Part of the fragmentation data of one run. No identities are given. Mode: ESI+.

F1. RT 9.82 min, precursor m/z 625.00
84.9602 [9]
133.0872 [16]
201.0471 [14]
279.0942 [16]
319.2241 [9]
371.1629 [18]
383.2043 [16]
399.1797 [21]
411.0944 [22]
456.2693 [47]
456.7710 [21]
478.2822 [100]
478.7844 [47]
479.2869 [17]
500.2956 [94]
500.7979 [50]
501.2958 [18]
515.2625 [54]
516.2657 [14]
522.3080 [47]
522.8115 [25]
523.3115 [10]
537.3407 [9]
544.3221 [17]
581.3668 [18]
601.3029 [12]
613.3406 [10]
623.3051 [15]

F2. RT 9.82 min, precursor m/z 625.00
84.9599 [13]
133.0870 [14]
201.0475 [19]
279.0944 [22]
371.1642 [20]
383.2047 [14]
399.1811 [17]
411.0937 [37]
412.0951 [12]
413.0937 [9]
456.2689 [26]
456.7721 [11]
478.2821 [75]
478.7851 [35]
479.2864 [13]
500.2956 [100]
500.7968 [50]
501.2943 [18]
515.2617 [74]
516.2647 [18]
522.3083 [67]
522.8096 [35]
523.3099 [13]
544.3205 [29]
544.8230 [16]
581.3658 [23]
601.3016 [12]
623.3039 [16]

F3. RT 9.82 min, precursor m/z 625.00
84.9595 [13]
133.0868 [14]
201.0471 [24]
279.0938 [23]
281.0514 [13]
319.2240 [13]
371.1633 [24]
383.2040 [16]
399.1807 [14]
411.0942 [63]
412.0951 [21]
413.0932 [15]
456.2679 [14]
478.2829 [51]
478.7844 [23]
500.2949 [84]
500.7977 [46]
501.2967 [14]
515.2620 [100]
516.2669 [29]
522.3086 [77]
522.8099 [40]
523.3128 [15]
544.3218 [40]
544.8218 [24]
566.3369 [19]
581.3648 [22]
623.3042 [15]

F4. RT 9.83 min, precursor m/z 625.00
84.9601 [13]
133.0866 [11]
172.1701 [15]
201.0470 [20]
207.0332 [11]
279.0944 [23]
281.0517 [14]
319.2243 [11]
371.1629 [24]
383.2036 [13]
411.0939 [74]
412.0951 [26]
413.0934 [15]
478.2827 [23]
478.7838 [11]
497.2766 [11]
500.2952 [50]
500.7975 [25]
515.2621 [100]
516.2655 [27]
522.3088 [62]
522.8113 [31]
523.3130 [13]
544.3221 [44]
544.8239 [22]
566.3344 [22]
581.3667 [18]
623.3066 [13]

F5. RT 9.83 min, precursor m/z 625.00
84.9600 [14]
98.9623 [12]
133.0870 [12]
172.1702 [32]
201.0473 [24]
279.0944 [22]
281.0520 [16]
319.2234 [13]
371.1633 [22]
383.2041 [13]
411.0941 [81]
412.0957 [28]
413.0930 [18]
497.2745 [13]
500.2956 [31]
500.7974 [13]
515.2619 [100]
516.2650 [25]
521.3210 [12]
522.3095 [47]
522.8099 [23]
544.3212 [40]
544.8226 [23]
565.3488 [12]
566.3354 [26]
566.8370 [14]
581.3660 [14]
588.3477 [12]

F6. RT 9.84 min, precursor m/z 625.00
84.9597 [16]
172.1700 [64]
201.0469 [30]
215.0899 [14]
254.2485 [22]
279.0946 [30]
281.0522 [20]
319.2238 [18]
371.1644 [28]
383.2048 [16]
411.0941 [100]
412.0950 [36]
413.0919 [20]
469.3530 [23]
497.2747 [17]
500.2947 [18]
515.2621 [94]
516.2659 [26]
521.3206 [19]
522.3087 [35]
522.8101 [16]
544.3209 [38]
544.8229 [21]
545.2898 [15]
565.3457 [22]
566.3370 [37]
566.8366 [19]
588.3469 [18]

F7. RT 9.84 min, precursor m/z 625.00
84.9599 [19]
172.1698 [95]
201.0468 [31]
215.0900 [15]
254.2478 [32]
259.1157 [18]
279.0939 [30]
281.0524 [19]
319.2251 [19]
371.1644 [31]
383.2046 [16]
411.0943 [100]
412.0948 [32]
413.0928 [21]
457.2350 [19]
469.3527 [43]
497.2741 [16]
515.2621 [86]
516.2657 [23]
521.3220 [20]
522.3098 [24]
544.3220 [28]
545.2885 [19]
565.3475 [32]
566.3365 [34]
566.8359 [16]
588.3481 [22]
610.3643 [23]

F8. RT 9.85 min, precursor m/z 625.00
84.9602 [18]
100.0765 [12]
172.1702 [100]
201.0468 [24]
207.0339 [12]
254.2487 [34]
259.1175 [20]
278.2484 [13]
279.0951 [31]
281.0523 [15]
319.2249 [18]
371.1627 [27]
383.2044 [12]
411.0946 [80]
412.0955 [27]
413.0935 [16]
457.2361 [20]
469.3527 [47]
497.2728 [13]
515.2620 [64]
516.2670 [14]
521.3223 [16]
544.3222 [14]
545.2894 [16]
565.3478 [31]
566.3387 [25]
588.3474 [17]
610.3662 [22]

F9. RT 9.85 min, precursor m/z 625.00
84.9599 [17]
98.9622 [13]
172.1702 [100]
201.0474 [28]
254.2491 [34]
259.1167 [18]
278.2476 [15]
279.0953 [30]
281.0517 [12]
319.2256 [20]
371.1643 [29]
411.0945 [66]
412.0954 [25]
413.0929 [15]
455.2628 [13]
457.2369 [20]
469.3528 [55]
470.3568 [13]
497.2731 [15]
515.2632 [59]
516.2665 [16]
545.2878 [15]
565.3479 [30]
566.3397 [17]
588.3490 [14]
589.3154 [15]
609.3745 [17]
610.3678 [26]

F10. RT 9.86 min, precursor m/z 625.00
84.9601 [23]
98.9618 [17]
172.1700 [100]
201.0472 [37]
254.2491 [36]
259.1167 [20]
278.2484 [18]
279.0937 [36]
303.1425 [14]
319.2246 [26]
365.1464 [15]
371.1637 [41]
383.2044 [14]
411.0943 [77]
412.0946 [24]
413.0922 [15]
455.2624 [20]
457.2368 [23]
469.3522 [65]
470.3572 [16]
497.2731 [20]
515.2624 [73]
516.2668 [18]
565.3477 [33]
589.3139 [27]
609.3752 [35]
610.3678 [28]
623.3076 [16]

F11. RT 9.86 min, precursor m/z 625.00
84.9600 [36]
98.9615 [24]
100.0757 [18]
172.1696 [100]
201.0471 [52]
254.2489 [33]
278.2480 [27]
279.0934 [45]
303.1421 [24]
319.2243 [38]
355.2449 [20]
365.1455 [21]
371.1638 [63]
383.2049 [22]
411.0946 [79]
412.0959 [25]
455.2623 [33]
457.2370 [23]
469.3533 [71]
497.2691 [22]
501.2622 [28]
515.2622 [99]
516.2679 [23]
565.3483 [29]
589.3157 [61]
609.3738 [65]
610.3691 [36]
623.3041 [19]

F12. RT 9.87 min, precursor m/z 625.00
84.9603 [33]
98.9617 [29]
100.0762 [25]
172.1695 [56]
201.0466 [65]
278.2487 [30]
279.0946 [70]
301.0767 [22]
303.1422 [29]
319.2247 [40]
347.1700 [21]
355.2456 [35]
365.1467 [23]
371.1629 [66]
383.2049 [20]
411.0942 [56]
429.2279 [20]
455.2631 [31]
469.3521 [44]
497.2750 [24]
501.2640 [52]
515.2621 [100]
516.2642 [21]
565.3472 [19]
589.3148 [69]
590.3186 [19]
609.3736 [80]
610.3746 [35]

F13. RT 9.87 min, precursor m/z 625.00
84.9599 [42]
98.9622 [32]
100.0760 [29]
133.0867 [27]
172.1706 [42]
201.0468 [66]
276.2327 [24]
278.2482 [41]
279.0938 [72]
301.0762 [24]
303.1414 [34]
319.2230 [51]
347.1685 [26]
355.2455 [62]
365.1466 [26]
371.1634 [92]
383.2051 [24]
411.0939 [39]
455.2635 [31]
469.3521 [30]
475.3058 [26]
497.2762 [29]
501.2613 [80]
515.2622 [100]
589.3138 [82]
609.3730 [99]
610.3727 [40]
623.3083 [24]

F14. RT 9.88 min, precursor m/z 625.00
84.9599 [39]
95.0860 [22]
98.9614 [33]
100.0766 [26]
133.0861 [20]
201.0468 [63]
278.2481 [37]
279.0942 [72]
283.2242 [23]
301.0766 [27]
303.1415 [27]
319.2237 [53]
321.2417 [21]
347.1693 [21]
355.2459 [64]
365.1484 [30]
371.1638 [88]
429.2849 [29]
455.2620 [21]
475.3056 [23]
497.2735 [23]
501.2621 [100]
502.2659 [28]
515.2621 [79]
516.2679 [22]
589.3145 [61]
609.3745 [75]
610.3756 [24]

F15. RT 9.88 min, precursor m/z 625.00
84.9600 [47]
95.0857 [20]
98.9622 [37]
100.0760 [28]
105.0701 [23]
124.0872 [20]
133.0850 [20]
201.0467 [73]
276.2324 [19]
278.2485 [40]
279.0945 [87]
283.2245 [24]
290.2488 [23]
301.0759 [28]
319.2245 [55]
355.2455 [60]
365.1462 [30]
371.1633 [96]
429.2826 [33]
475.3040 [25]
497.2730 [23]
501.2626 [100]
502.2657 [22]
515.2620 [61]
516.4420 [28]
545.2879 [21]
589.3152 [44]
609.3745 [55]

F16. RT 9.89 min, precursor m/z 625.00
84.9599 [47]
95.0864 [24]
98.9615 [39]
100.0757 [29]
105.0699 [25]
133.0866 [25]
201.0468 [75]
276.2330 [23]
278.2487 [43]
279.0945 [87]
283.2245 [23]
301.0767 [26]
319.2249 [62]
321.2378 [24]
327.2508 [22]
355.2462 [53]
365.1471 [31]
371.1628 [100]
429.2837 [39]
497.2724 [27]
498.4315 [30]
501.2629 [85]
502.2667 [25]
515.2627 [46]
516.4422 [46]
545.2889 [33]
589.3153 [32]
609.3729 [34]

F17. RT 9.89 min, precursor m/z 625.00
84.9604 [47]
95.0862 [23]
98.9621 [42]
100.0765 [33]
105.0704 [25]
133.0864 [29]
201.0469 [72]
278.2477 [47]
279.0940 [72]
283.2253 [29]
290.2487 [22]
301.0767 [25]
319.2237 [66]
355.2456 [40]
365.1468 [33]
371.1629 [100]
383.2069 [23]
429.2801 [25]
475.3070 [23]
497.2733 [30]
497.3220 [21]
498.4315 [29]
501.2629 [69]
515.2619 [32]
516.4415 [58]
537.3425 [25]
545.2888 [57]
609.3735 [22]

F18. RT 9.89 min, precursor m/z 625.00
84.9602 [42]
98.9615 [36]
100.0758 [31]
105.0702 [23]
133.0877 [28]
184.0737 [23]
201.0474 [67]
278.2479 [45]
279.0940 [81]
283.2251 [25]
290.2495 [23]
301.0750 [24]
319.2238 [60]
327.2507 [27]
355.2472 [20]
365.1456 [26]
371.1637 [100]
399.2719 [21]
429.2827 [23]
475.3047 [23]
497.2735 [33]
497.3206 [22]
498.4297 [27]
501.2613 [38]
515.2621 [22]
516.4418 [46]
545.2911 [91]
546.2925 [29]

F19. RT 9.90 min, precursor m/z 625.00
84.9599 [39]
95.0865 [18]
98.9621 [35]
100.0763 [29]
133.0873 [27]
201.0472 [67]
276.2319 [18]
278.2484 [39]
279.0945 [69]
283.2257 [19]
290.2489 [22]
301.0770 [22]
319.2253 [61]
327.2502 [33]
365.1468 [21]
371.1629 [81]
383.2039 [19]
399.2732 [34]
429.2250 [18]
475.3048 [19]
497.2731 [27]
498.4314 [19]
501.2638 [18]
516.4424 [32]
519.3296 [18]
545.2883 [100]
546.2917 [28]
581.3663 [23]

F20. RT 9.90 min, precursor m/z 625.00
84.9605 [38]
95.0863 [17]
98.9620 [35]
100.0760 [25]
105.0705 [19]
124.0872 [20]
133.0877 [31]
201.0469 [58]
228.2328 [28]
278.2491 [36]
279.0950 [64]
290.2490 [20]
301.0767 [24]
319.2244 [58]
327.2506 [46]
365.1460 [23]
371.1642 [65]
399.2722 [51]
473.3076 [19]
475.3051 [22]
497.2732 [24]
497.3196 [17]
516.4429 [18]
519.3306 [20]
545.2889 [100]
546.2928 [31]
581.3664 [17]
589.3154 [29]

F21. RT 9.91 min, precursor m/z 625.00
84.9601 [38]
98.9619 [31]
100.0763 [25]
105.0709 [23]
133.0871 [31]
201.0467 [58]
228.2318 [58]
278.2479 [41]
279.0936 [59]
290.2484 [21]
301.0759 [23]
319.2245 [60]
327.2508 [72]
365.1456 [18]
371.1632 [63]
399.2719 [78]
439.2653 [21]
473.3073 [26]
475.3052 [19]
497.3200 [20]
519.3320 [21]
541.3441 [18]
545.2891 [100]
546.2917 [30]
563.3587 [18]
581.3653 [18]
589.3145 [60]
590.3189 [19]

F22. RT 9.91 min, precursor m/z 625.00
84.9597 [38]
98.9618 [30]
100.0760 [24]
105.0711 [22]
133.0876 [30]
201.0471 [53]
228.2331 [95]
278.2486 [36]
279.0943 [53]
290.2480 [20]
301.0756 [18]
319.2249 [59]
324.3270 [41]
327.2516 [79]
371.1634 [52]
399.2717 [100]
400.2755 [17]
439.2664 [20]
473.3076 [30]
475.3053 [17]
497.3190 [18]
519.3330 [21]
545.2882 [74]
546.2921 [23]
551.2858 [18]
563.3601 [18]
589.3151 [82]
590.3183 [26]

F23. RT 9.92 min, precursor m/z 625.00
84.9598 [27]
98.9617 [20]
100.0763 [18]
105.0709 [20]
133.0866 [22]
201.0465 [41]
228.2325 [100]
229.2361 [17]
278.2489 [26]
279.0942 [39]
290.2486 [16]
311.2947 [17]
319.2252 [51]
324.3268 [64]
327.2509 [77]
371.1631 [42]
399.2727 [88]
400.2760 [18]
439.2673 [20]
473.3091 [29]
475.3069 [15]
497.3182 [15]
519.3308 [16]
545.2886 [45]
551.2850 [14]
563.3588 [13]
589.3138 [93]
590.3185 [28]

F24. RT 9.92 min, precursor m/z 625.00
84.9598 [24]
98.9621 [21]
100.0763 [14]
105.0708 [19]
133.0873 [23]
201.0474 [35]
228.2329 [100]
229.2356 [15]
278.2483 [22]
279.0945 [37]
290.2490 [14]
311.2949 [22]
319.2254 [40]
324.3268 [85]
325.3306 [17]
327.2513 [69]
371.1643 [33]
399.2721 [73]
439.2680 [13]
449.3733 [14]
473.3094 [25]
519.3318 [14]
533.2534 [12]
545.2884 [19]
551.2852 [14]
563.3606 [13]
589.3152 [90]
590.3192 [30]

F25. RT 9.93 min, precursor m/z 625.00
84.9601 [16]
98.9618 [18]
100.0762 [14]
105.0700 [18]
133.0874 [20]
201.0472 [28]
228.2331 [90]
229.2367 [13]
278.2474 [18]
279.0942 [27]
290.2482 [11]
311.2952 [22]
319.2250 [37]
324.3267 [100]
325.3296 [20]
327.2513 [55]
371.1636 [23]
399.2723 [49]
449.3725 [12]
473.3091 [17]
482.2568 [11]
519.3342 [12]
533.2526 [14]
541.3456 [11]
545.2902 [12]
557.2744 [11]
589.3152 [80]
590.3185 [29]

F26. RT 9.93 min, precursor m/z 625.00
84.9600 [15]
98.9621 [13]
100.0762 [11]
105.0702 [20]
133.0868 [17]
201.0473 [22]
228.2329 [68]
278.2488 [17]
279.0946 [24]
290.2497 [11]
301.0780 [10]
311.2951 [17]
319.2246 [37]
324.3266 [100]
325.3299 [18]
327.2504 [44]
371.1640 [21]
399.2725 [31]
449.3738 [11]
473.3061 [11]
482.2566 [13]
504.2713 [13]
519.3331 [10]
533.2532 [16]
557.2769 [11]
563.3583 [10]
589.3151 [61]
590.3199 [22]

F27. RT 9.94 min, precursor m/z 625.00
84.9601 [18]
98.9619 [16]
105.0705 [32]
133.0865 [21]
201.0470 [29]
228.2330 [58]
278.2497 [17]
279.0934 [26]
311.2958 [15]
319.2243 [42]
324.3265 [100]
325.3307 [19]
327.2509 [38]
371.1629 [24]
399.2727 [20]
443.2992 [22]
460.2445 [12]
482.2558 [25]
482.7578 [12]
504.2694 [25]
504.7701 [14]
517.3348 [14]
526.2822 [20]
533.2537 [16]
548.2942 [15]
563.3598 [13]
589.3161 [52]
590.3176 [17]

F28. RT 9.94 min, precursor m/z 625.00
84.9603 [23]
98.9617 [22]
100.0764 [16]
105.0704 [51]
133.0867 [26]
201.0473 [33]
228.2328 [45]
278.2486 [23]
279.0943 [34]
319.2243 [57]
324.3268 [100]
325.3297 [16]
327.2513 [37]
371.1639 [32]
443.2985 [46]
482.2561 [33]
482.7573 [17]
504.2682 [45]
504.7711 [23]
517.3386 [21]
526.2833 [47]
526.7831 [22]
548.2961 [31]
548.7969 [18]
563.3594 [16]
570.3082 [20]
570.8110 [15]
589.3150 [42]

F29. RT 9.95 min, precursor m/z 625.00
84.9599 [31]
98.9620 [27]
105.0705 [100]
133.0874 [48]
201.0475 [47]
225.1282 [23]
228.2327 [34]
278.2481 [33]
279.0953 [54]
290.2498 [23]
319.2251 [81]
324.3263 [91]
327.2502 [43]
371.1637 [45]
443.2984 [94]
482.2563 [46]
482.7579 [24]
504.2693 [80]
504.7710 [39]
517.3362 [43]
526.2809 [91]
526.7841 [45]
548.2958 [76]
548.7964 [46]
570.3090 [54]
570.8109 [32]
589.3163 [34]
592.3224 [32]

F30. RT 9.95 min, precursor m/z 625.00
84.9598 [22]
98.9618 [21]
105.0702 [84]
133.0866 [36]
201.0468 [35]
225.1273 [23]
278.2485 [26]
279.0937 [35]
319.2246 [62]
324.3267 [50]
327.2504 [27]
371.1634 [38]
443.2980 [100]
444.3026 [21]
482.2554 [30]
504.2701 [58]
504.7707 [36]
517.3346 [34]
526.2823 [83]
526.7834 [52]
527.2830 [21]
548.2955 [84]
548.7971 [49]
570.3088 [69]
570.8101 [38]
592.3218 [46]
592.8236 [27]
614.3362 [33]

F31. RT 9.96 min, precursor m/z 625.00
105.0702 [100]
133.0863 [38]
201.0472 [36]
225.1281 [22]
278.2478 [24]
279.0938 [33]
319.2240 [51]
324.3262 [42]
327.2504 [26]
339.1600 [33]
371.1642 [46]
371.2772 [27]
443.2988 [99]
482.2571 [25]
504.2690 [49]
504.7722 [30]
517.3350 [32]
526.2820 [79]
526.7852 [48]
548.2953 [96]
548.7980 [60]
549.3000 [24]
570.3085 [88]
570.8105 [55]
592.3213 [68]
592.8230 [44]
614.3354 [50]
614.8358 [33]

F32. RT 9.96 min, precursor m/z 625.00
105.0705 [97]
133.0870 [43]
177.1128 [22]
201.0466 [31]
278.2481 [24]
279.0947 [35]
319.2244 [47]
324.3268 [60]
339.1587 [47]
371.1639 [55]
371.2775 [35]
443.2986 [93]
504.2697 [36]
504.7719 [24]
517.3369 [29]
526.2835 [66]
526.7854 [38]
548.2955 [92]
548.7967 [53]
549.3011 [23]
570.3089 [100]
570.8105 [63]
571.3119 [25]
592.3223 [87]
592.8236 [57]
593.3246 [22]
614.3351 [70]
614.8380 [47]

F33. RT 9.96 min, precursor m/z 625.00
105.0703 [81]
133.0869 [38]
201.0471 [28]
279.0945 [27]
319.2243 [31]
324.3267 [100]
325.3308 [22]
333.1396 [21]
339.1583 [53]
371.1633 [57]
371.2765 [39]
443.2983 [57]
487.3256 [30]
504.2683 [23]
526.2827 [43]
526.7847 [23]
529.3638 [20]
548.2952 [67]
548.7971 [37]
570.3086 [85]
570.8110 [51]
571.3120 [21]
592.3224 [87]
592.8235 [53]
593.3271 [21]
614.3345 [74]
614.8369 [51]
615.3382 [20]

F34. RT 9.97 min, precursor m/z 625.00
105.0704 [39]
133.0872 [19]
177.1130 [10]
201.0471 [14]
279.0946 [16]
319.2255 [12]
324.3270 [100]
325.3305 [20]
333.1400 [14]
339.1586 [32]
365.1466 [10]
371.1635 [30]
371.2768 [23]
443.2982 [16]
487.3250 [23]
507.3836 [16]
526.2834 [15]
527.2704 [11]
529.3651 [21]
548.2964 [23]
548.7980 [13]
570.3092 [33]
570.8107 [20]
592.3226 [35]
592.8234 [23]
614.3358 [35]
614.8368 [22]
615.3385 [10]

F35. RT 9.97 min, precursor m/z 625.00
105.0702 [23]
133.0869 [12]
177.1130 [6]
201.0469 [10]
206.0466 [6]
278.2490 [6]
279.0941 [10]
324.3268 [100]
325.3298 [22]
333.1395 [8]
339.1581 [22]
365.1471 [7]
371.1640 [24]
371.2767 [15]
487.3249 [20]
504.2686 [6]
507.3833 [16]
526.2836 [8]
527.2698 [8]
529.3647 [21]
548.2954 [10]
548.7980 [7]
570.3095 [15]
570.8113 [9]
592.3221 [16]
592.8238 [11]
614.3354 [18]
614.8369 [11]

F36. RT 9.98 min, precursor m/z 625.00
105.0702 [17]
133.0869 [8]
201.0467 [7]
206.0457 [6]
279.0934 [7]
324.3268 [100]
325.3298 [22]
333.1407 [7]
339.1586 [17]
365.1461 [6]
371.1635 [18]
371.2767 [10]
482.2569 [7]
487.3250 [17]
504.2704 [8]
507.3839 [17]
526.2835 [8]
527.2693 [6]
529.3651 [22]
530.3683 [6]
531.3563 [6]
548.2959 [8]
570.3082 [8]
570.8113 [5]
592.3224 [9]
592.8233 [6]
614.3344 [10]
614.8364 [7]

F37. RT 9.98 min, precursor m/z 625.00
105.0704 [17]
133.0869 [8]
201.0470 [6]
206.0461 [6]
279.0945 [5]
324.3268 [100]
325.3297 [22]
333.1407 [6]
339.1580 [14]
365.1455 [6]
371.1636 [18]
371.2766 [7]
482.2559 [8]
487.3252 [16]
504.2701 [11]
504.7716 [6]
507.3838 [19]
526.2828 [11]
526.7843 [6]
527.2719 [6]
529.3646 [21]
530.3681 [6]
531.3536 [9]
548.2958 [10]
548.7967 [5]
570.3098 [9]
592.3223 [7]
614.3349 [7]

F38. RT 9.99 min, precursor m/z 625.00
105.0702 [24]
133.0870 [8]
201.0471 [7]
206.0467 [6]
279.0945 [7]
324.3266 [100]
325.3300 [23]
333.1410 [7]
339.1587 [16]
365.1459 [8]
371.1636 [21]
482.2563 [10]
487.3246 [14]
504.2696 [17]
504.7719 [9]
507.3835 [18]
526.2830 [19]
526.7849 [10]
527.2764 [7]
529.3648 [21]
531.3528 [16]
548.2958 [17]
548.7979 [11]
570.3091 [13]
570.8103 [9]
592.3226 [9]
592.8238 [7]
614.3351 [8]

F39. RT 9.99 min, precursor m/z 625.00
105.0703 [39]
133.0874 [10]
201.0473 [8]
227.2015 [9]
324.3268 [100]
325.3302 [22]
339.1585 [20]
365.1459 [11]
371.1633 [30]
482.2563 [15]
482.7592 [9]
487.3248 [12]
504.2695 [26]
504.7718 [15]
507.3840 [18]
526.2828 [32]
526.7847 [19]
527.2793 [11]
529.3650 [22]
531.3523 [29]
548.2964 [32]
548.7975 [20]
570.3086 [27]
570.8095 [16]
592.3218 [21]
592.8239 [13]
614.3355 [15]
614.8365 [9]

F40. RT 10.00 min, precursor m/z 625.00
105.0703 [81]
133.0866 [16]
227.2011 [16]
324.3266 [100]
325.3297 [22]
339.1583 [28]
365.1461 [20]
371.1632 [54]
482.2565 [20]
504.2693 [42]
504.7704 [23]
507.3832 [17]
526.2820 [63]
526.7841 [36]
527.2801 [18]
529.3642 [21]
531.3516 [52]
548.2955 [70]
548.7972 [42]
549.3007 [16]
570.3088 [64]
570.8099 [40]
571.3101 [16]
575.3770 [20]
592.3221 [51]
592.8236 [33]
614.3347 [37]
614.8371 [24]

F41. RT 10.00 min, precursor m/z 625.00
105.0703 [100]
133.0872 [20]
227.2013 [20]
324.3270 [57]
339.1580 [25]
365.1468 [22]
371.1636 [60]
415.3042 [20]
482.2563 [16]
504.2697 [39]
504.7708 [22]
526.2830 [68]
526.7835 [38]
527.2831 [17]
531.3512 [54]
548.2961 [85]
548.7974 [53]
549.2985 [18]
570.3085 [85]
570.8107 [55]
571.3115 [23]
575.3772 [37]
592.3218 [72]
592.8238 [51]
593.3260 [17]
614.3356 [60]
614.8366 [40]
615.3387 [17]

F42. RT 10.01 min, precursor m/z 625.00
105.0702 [100]
133.0868 [19]
227.2013 [23]
324.3269 [26]
339.1587 [21]
365.1465 [21]
371.1633 [63]
415.3036 [22]
504.2704 [29]
504.7713 [16]
526.2823 [57]
526.7845 [33]
531.3514 [43]
548.2956 [84]
548.7976 [52]
549.2991 [17]
570.3093 [98]
570.8105 [60]
571.3113 [23]
575.3771 [55]
576.3812 [15]
592.3220 [92]
592.8239 [58]
593.3260 [23]
614.3353 [79]
614.8367 [49]
615.3378 [22]
619.4037 [14]

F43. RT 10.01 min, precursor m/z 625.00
105.0705 [100]
133.0867 [19]
227.2014 [29]
279.0945 [11]
339.1583 [16]
365.1463 [23]
371.1636 [69]
372.1667 [13]
415.3033 [20]
504.2696 [17]
526.2833 [43]
526.7844 [24]
531.3513 [29]
548.2957 [70]
548.7976 [42]
549.2999 [17]
570.3092 [91]
570.8109 [59]
571.3124 [23]
575.3777 [68]
576.3811 [21]
592.3224 [96]
592.8239 [61]
593.3260 [23]
614.3351 [90]
614.8369 [61]
615.3386 [26]
619.4037 [28]

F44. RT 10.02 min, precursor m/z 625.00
105.0704 [95]
133.0871 [20]
227.2010 [32]
279.0940 [12]
339.1583 [14]
365.1464 [27]
371.1633 [76]
372.1668 [13]
415.3040 [18]
424.1458 [13]
526.2827 [31]
526.7847 [17]
531.3511 [18]
548.2961 [58]
548.7972 [33]
570.3091 [82]
570.8110 [51]
571.3116 [19]
575.3776 [77]
576.3802 [22]
592.3219 [98]
592.8238 [61]
593.3260 [24]
614.3350 [100]
614.8367 [66]
615.3381 [27]
619.4036 [53]
620.4068 [15]

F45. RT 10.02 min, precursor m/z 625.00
105.0704 [84]
133.0869 [22]
201.0468 [12]
227.2014 [43]
279.0944 [14]
339.1585 [12]
365.1461 [30]
371.1632 [87]
372.1666 [16]
415.3027 [14]
424.1457 [14]
459.3299 [13]
526.2845 [20]
548.2957 [38]
548.7974 [23]
570.3085 [68]
570.8103 [41]
571.3115 [15]
575.3771 [76]
576.3799 [22]
592.3215 [87]
592.8239 [53]
593.3260 [21]
614.3347 [100]
614.8362 [64]
615.3370 [26]
619.4031 [85]
620.4070 [27]

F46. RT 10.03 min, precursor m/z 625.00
105.0701 [59]
133.0869 [19]
201.0471 [13]
227.2009 [44]
279.0939 [13]
365.1461 [28]
371.1628 [86]
372.1672 [15]
406.1721 [10]
415.3030 [9]
424.1453 [13]
459.3297 [18]
483.3682 [20]
548.2952 [20]
548.7973 [11]
570.3094 [38]
570.8099 [22]
571.3112 [9]
575.3769 [54]
576.3807 [16]
592.3217 [54]
592.8231 [34]
593.3259 [15]
614.3346 [69]
614.8364 [43]
615.3354 [18]
619.4031 [100]
620.4064 [30]

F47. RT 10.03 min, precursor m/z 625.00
98.9623 [7]
105.0704 [39]
133.0868 [15]
201.0470 [12]
227.2012 [46]
278.2488 [8]
279.0942 [11]
365.1461 [27]
371.1632 [82]
372.1673 [14]
406.1736 [10]
424.1454 [13]
459.3298 [22]
483.3685 [38]
484.3718 [11]
548.2959 [9]
570.3088 [19]
570.8106 [11]
575.3772 [32]
576.3814 [9]
592.3215 [31]
592.8239 [18]
593.3249 [9]
614.3342 [39]
614.8369 [26]
615.3352 [14]
619.4030 [100]
620.4069 [30]

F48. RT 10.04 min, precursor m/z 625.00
84.9601 [8]
98.9614 [8]
105.0702 [28]
133.0862 [13]
201.0467 [14]
227.2009 [57]
228.2038 [7]
278.2480 [9]
279.0947 [17]
365.1462 [34]
371.1631 [97]
372.1669 [18]
406.1727 [11]
424.1456 [15]
459.3287 [28]
483.3683 [73]
484.3708 [19]
570.3082 [10]
575.3760 [18]
592.3220 [18]
592.8239 [11]
614.3335 [27]
614.8367 [16]
615.3301 [12]
619.4030 [100]
620.4061 [31]

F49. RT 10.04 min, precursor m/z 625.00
84.9605 [8]
98.9616 [9]
105.0701 [18]
133.0862 [12]
201.0468 [15]
227.2014 [56]
228.2041 [7]
278.2487 [11]
279.0939 [15]
290.2484 [8]
319.2240 [7]
365.1459 [33]
371.1633 [100]
372.1662 [15]
390.1951 [7]
406.1732 [10]
424.1448 [15]
443.2065 [8]
459.3293 [28]
483.3681 [94]
484.3712 [27]
503.3550 [9]
592.3196 [8]
614.3348 [13]
614.8380 [8]
615.3221 [11]
619.4027 [72]
620.4064 [22]

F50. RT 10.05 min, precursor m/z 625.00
84.9598 [7]
98.9617 [10]
105.0702 [10]
133.0862 [10]
201.0469 [15]
227.2010 [54]
228.2049 [8]
278.2488 [12]
279.0947 [17]
290.2489 [8]
341.2678 [8]
365.1461 [33]
371.1635 [98]
372.1674 [17]
406.1725 [10]
424.1449 [15]
443.2075 [13]
459.3292 [21]
483.3685 [100]
484.3714 [27]
503.3543 [14]
529.2770 [7]
551.2827 [7]
603.3282 [7]
614.3338 [7]
615.3165 [12]
619.4034 [45]
620.4068 [14]

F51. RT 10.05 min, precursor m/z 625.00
84.9601 [9]
98.9621 [10]
100.0763 [8]
105.0702 [8]
133.0873 [10]
201.0471 [15]
227.2012 [55]
228.2047 [7]
278.2490 [12]
279.0937 [17]
290.2484 [9]
341.2666 [12]
365.1463 [35]
371.1633 [100]
372.1660 [18]
406.1736 [11]
424.1464 [15]
443.2072 [22]
443.2425 [7]
459.3282 [17]
483.3681 [87]
484.3715 [22]
503.3553 [21]
527.2632 [9]
529.2771 [8]
551.2811 [8]
615.3159 [14]
619.4045 [24]

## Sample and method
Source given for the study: cover crops
Method: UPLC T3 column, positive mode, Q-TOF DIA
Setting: hydroponic
Material: root exudate
Dataset: CoverCrop RootExudates LCMS/MS DIA
